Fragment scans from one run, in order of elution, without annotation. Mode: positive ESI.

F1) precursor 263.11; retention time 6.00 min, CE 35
87.07 = 7
88.08 = 4
133.11 = 100
134.08 = 80
199.95 = 1
245.06 = 2
246.09 = 5

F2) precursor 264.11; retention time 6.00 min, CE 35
87.03 = 5
88.04 = 6
89.15 = 2
133.08 = 68
134.09 = 100
135.08 = 49
227.92 = 1
246.11 = 3
247.08 = 6

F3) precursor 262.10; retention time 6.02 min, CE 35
87.07 = 7
88.06 = 2
133.07 = 100
134.04 = 34
135.16 = 4
245.14 = 2
246.17 = 2

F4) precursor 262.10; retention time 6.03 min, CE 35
87.04 = 6
88.15 = 6
89.08 = 2
133.09 = 69
134.06 = 100
135.14 = 50
228.15 = 1
246.08 = 2
247.13 = 6

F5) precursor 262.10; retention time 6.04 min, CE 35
87.06 = 7
88.16 = 2
116.00 = 1
133.13 = 100
134.10 = 34
135.17 = 5
245.23 = 3
246.24 = 2

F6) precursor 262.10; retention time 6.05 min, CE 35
87.12 = 6
88.08 = 6
89.10 = 2
133.07 = 67
134.08 = 100
135.10 = 49
201.14 = 1
228.12 = 1
246.11 = 2
247.21 = 8

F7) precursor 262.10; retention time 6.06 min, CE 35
87.17 = 7
88.12 = 2
133.08 = 100
134.07 = 33
135.18 = 5
245.23 = 3
246.17 = 2

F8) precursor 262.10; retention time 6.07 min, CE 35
87.05 = 6
88.10 = 6
89.11 = 2
133.06 = 69
134.07 = 100
135.11 = 50
228.16 = 1
246.06 = 2
247.12 = 7

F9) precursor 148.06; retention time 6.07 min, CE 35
84.08 = 3
102.07 = 21
130.04 = 100
131.06 = 4

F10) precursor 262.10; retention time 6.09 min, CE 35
87.05 = 7
88.12 = 2
116.08 = 1
133.08 = 100
134.06 = 34
135.20 = 5
245.12 = 3
246.18 = 1

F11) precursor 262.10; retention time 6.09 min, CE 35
87.16 = 6
88.02 = 5
89.08 = 1
133.09 = 69
134.11 = 100
135.07 = 49
201.15 = 1
228.13 = 1
246.00 = 3
247.05 = 7

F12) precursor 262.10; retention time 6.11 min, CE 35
87.03 = 7
88.09 = 2
133.11 = 100
134.09 = 31
135.10 = 5
244.32 = 1
245.25 = 4
246.19 = 1

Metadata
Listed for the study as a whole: Physcomitrium patens, blank sample
Mass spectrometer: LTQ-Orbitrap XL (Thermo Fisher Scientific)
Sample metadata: organism: Physcomitrium patens; strain: Gransden; tissue: gametophore
Dataset: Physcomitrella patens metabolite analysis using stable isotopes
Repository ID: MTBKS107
